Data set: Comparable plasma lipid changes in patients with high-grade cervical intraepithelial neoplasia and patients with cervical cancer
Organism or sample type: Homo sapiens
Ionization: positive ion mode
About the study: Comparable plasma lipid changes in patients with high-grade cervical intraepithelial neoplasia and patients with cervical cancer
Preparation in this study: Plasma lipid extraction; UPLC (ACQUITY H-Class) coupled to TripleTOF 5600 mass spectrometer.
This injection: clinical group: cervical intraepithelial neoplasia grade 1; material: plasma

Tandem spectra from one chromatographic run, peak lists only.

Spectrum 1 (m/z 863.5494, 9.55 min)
781.5290	5
781.5488	8
781.5646	8
784.5615	14
784.5852	19
863.5433	62
863.5516	100
863.5599	60

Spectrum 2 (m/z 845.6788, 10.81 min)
786.5933	13
787.5922	65
787.6041	95
787.6199	56
787.6279	42
845.6716	100
845.6798	75

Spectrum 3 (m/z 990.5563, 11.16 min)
644.3064	5
811.6394	9
812.5897	14
990.5424	48
990.5557	100
990.5646	99

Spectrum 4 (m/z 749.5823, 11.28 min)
133.0965	3
159.1166	3
609.5061	3
625.9718	3
720.2189	3
739.6905	3
744.8679	3
746.7818	3
747.2413	3
747.3765	3
747.6971	3
749.5759	59
749.5875	100

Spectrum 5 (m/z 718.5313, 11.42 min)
184.0674	4
454.2750	4
577.4954	8
577.5124	12
577.5260	8
577.5328	16
577.5430	8
718.5262	100
718.5414	74

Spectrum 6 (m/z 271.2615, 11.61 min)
57.0729	6
59.0679	6
167.1848	6
170.0837	6
171.1726	6
181.1613	6
185.1268	6
195.1063	6
210.9963	6
271.2628	100

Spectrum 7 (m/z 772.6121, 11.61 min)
133.0883	4
178.1238	4
369.3473	4
385.3585	4
580.4395	4
624.8422	4
641.2333	4
648.8694	4
649.6830	4
667.0040	4
669.0782	4
755.5812	8
772.6052	100
772.6130	74

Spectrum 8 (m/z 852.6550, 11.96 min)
184.0713	12
794.5674	37
794.5873	70
794.5993	91
794.6072	75
794.6192	58
852.6431	79
852.6514	92
852.6597	100

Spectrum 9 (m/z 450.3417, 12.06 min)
58.8887	4
59.0612	28
59.0677	28
89.1218	4
145.1218	4
145.1661	4
450.3386	100

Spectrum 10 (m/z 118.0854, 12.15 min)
58.0675	23
72.0809	18
72.0893	18
76.0741	11
86.0934	35
86.0973	64
86.1000	70
86.1026	23
101.1180	23
101.1208	18
118.0861	100

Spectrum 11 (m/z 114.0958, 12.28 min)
57.9471	6
65.0429	6
68.0533	6
69.0371	6
70.0669	6
70.0716	6
71.0758	6
72.0871	6
77.0360	6
79.0505	6
86.0647	6
86.0896	6
96.0791	6
97.1011	6
114.0933	100

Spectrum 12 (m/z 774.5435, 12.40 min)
774.4549	7
774.4745	13
774.5021	40
774.5139	54
774.5256	92
774.5375	92
774.5493	100
774.5571	59
774.5807	25
774.5925	25
774.6122	30
774.6240	17
774.6318	20
774.6515	9

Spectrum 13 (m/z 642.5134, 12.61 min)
337.2791	6
349.2151	6
369.2901	6
565.4678	6
582.7836	6
598.7935	6
601.3304	6
601.4898	6
616.3770	6
625.4815	6
642.5075	82
642.5147	100

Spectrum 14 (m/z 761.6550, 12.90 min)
184.0745	15
761.6588	100

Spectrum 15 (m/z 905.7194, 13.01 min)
905.5326	14
905.5709	14
905.5964	18
905.6176	21
905.6262	25
905.6517	28
905.6644	43
905.6729	39
905.6814	64
905.6899	100
905.7069	64
905.7197	63
905.7282	39
905.7410	39
906.0684	14

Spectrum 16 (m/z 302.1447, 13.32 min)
59.0634	3
83.0558	3
221.1072	3
221.2312	3
222.9662	3
246.0873	7
260.9445	7
302.1414	100
302.1463	95

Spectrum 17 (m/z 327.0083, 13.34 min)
98.9885	10
174.9849	13
174.9905	33
174.9961	18
250.9922	18
250.9989	33
251.0101	10
327.0079	100

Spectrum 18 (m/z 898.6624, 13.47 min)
314.2282	5
838.5189	5
838.7767	5
838.8790	5
898.6595	100
898.6680	86

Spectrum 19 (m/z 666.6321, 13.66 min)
217.1731	5
412.3473	5
605.2975	5
631.6312	5
648.6071	5
649.5790	5
664.5399	5
666.6249	37
666.6395	100

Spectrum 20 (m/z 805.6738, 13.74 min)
385.2610	13
805.6727	100
805.6807	95

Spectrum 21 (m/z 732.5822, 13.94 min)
393.2868	12
591.5652	12
732.5768	100

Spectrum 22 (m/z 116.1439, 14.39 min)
72.0822	1
74.0982	16
116.1428	100

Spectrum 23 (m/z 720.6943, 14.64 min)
59.0603	8
720.6890	100
720.7003	79

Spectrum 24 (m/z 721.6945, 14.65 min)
721.4029	8
721.4636	13
721.4788	30
721.4902	34
721.5054	47
721.5168	55
721.5281	25
721.5737	17
721.6003	18
721.6572	17
721.6686	48
721.6761	43
721.6838	100
721.6913	81
721.7103	73

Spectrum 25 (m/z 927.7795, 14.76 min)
927.5911	17
927.6213	13
927.6385	17
927.6471	26
927.6643	30
927.6729	39
927.6815	57
927.6901	61
927.6987	39
927.7117	44
927.7375	49
927.7504	64
927.7633	100
927.7719	62
927.7805	59
927.7977	36
927.8106	37
927.8278	23

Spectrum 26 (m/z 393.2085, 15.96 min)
149.0302	14
150.0271	22
151.0255	14
261.1501	14
335.1369	14
357.2374	7
358.0657	7
393.2030	100
393.2086	100

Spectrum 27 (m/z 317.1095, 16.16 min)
121.0633	5
256.9705	9
300.2903	9
317.1097	100

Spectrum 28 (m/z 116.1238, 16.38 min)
72.0809	5
72.0881	3
74.0993	100

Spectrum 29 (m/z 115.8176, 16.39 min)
72.0809	4
72.0857	4
74.0981	100

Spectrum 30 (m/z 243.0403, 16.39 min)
124.9683	14
141.9934	29
165.9920	14
165.9993	14
183.0182	81
183.0220	100
183.0258	52
183.9809	14
184.9884	29
243.0384	81

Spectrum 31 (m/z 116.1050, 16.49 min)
72.0823	5
74.0983	100

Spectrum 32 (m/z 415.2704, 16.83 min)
59.0632	10
302.1462	10
415.2672	47
415.2758	100

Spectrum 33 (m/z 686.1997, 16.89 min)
686.0515	9
686.0884	9
686.1329	26
686.1699	26
686.1921	100
686.2032	87
686.2217	44
686.2328	17
686.3475	13
686.4141	13
686.4327	13
686.4845	13
686.4993	13
686.5696	17

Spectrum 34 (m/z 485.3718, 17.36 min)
59.0633	51
485.3698	100
485.3760	59

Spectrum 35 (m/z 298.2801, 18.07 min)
136.1225	11
164.1478	11
178.1634	11
248.2400	11
248.2444	17
266.2505	22
281.1766	5
298.2786	100
298.2835	78

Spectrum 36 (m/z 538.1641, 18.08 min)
73.0487	4
147.0668	4
223.0609	8
281.0553	12
297.0714	4
299.0790	4
326.9386	4
342.0309	4
343.0089	4
505.0984	15
505.1111	12
505.1238	12
521.1259	12
521.1904	4
538.1573	100
538.1638	54

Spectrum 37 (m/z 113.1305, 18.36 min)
56.0559	100
58.0719	100
69.0335	100
69.0382	100
72.0487	100
84.0683	100
84.0800	100
84.0916	100
96.0846	100

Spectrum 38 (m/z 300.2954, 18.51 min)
57.0736	5
133.0812	16
177.1063	16
283.1644	31
283.1692	53
283.1739	100
283.1811	47
283.2619	10
300.2941	16
300.2990	10

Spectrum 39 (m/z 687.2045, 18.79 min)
581.7336	12
624.8740	12
642.8407	12
642.9196	12
655.9319	6
656.2431	6
656.7644	6
656.8115	6
656.8513	6
657.6736	6
658.1664	6
661.7126	6
664.7727	6
665.3448	6
667.0734	6
687.1948	100
687.2022	88

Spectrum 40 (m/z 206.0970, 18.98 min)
146.9125	39
146.9194	100
149.0196	39
149.0230	39
150.0251	67

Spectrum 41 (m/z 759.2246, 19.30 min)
503.1197	9
697.2464	9
728.7465	4
728.8304	4
728.8800	4
729.2004	4
736.9777	4
737.2423	4
737.3076	4
737.7181	4
740.8144	4
741.7107	4
744.4182	4
757.0539	4
757.1589	4
757.3183	4
759.2247	100
759.2325	47

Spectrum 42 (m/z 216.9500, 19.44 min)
98.9784	22
158.0099	74
158.0134	100
216.9483	31

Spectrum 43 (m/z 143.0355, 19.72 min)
59.0592	49
82.9954	49
84.0801	100
84.0853	76
101.0046	49
101.0145	76
101.1054	100
101.9553	49
102.0952	100
143.0325	49
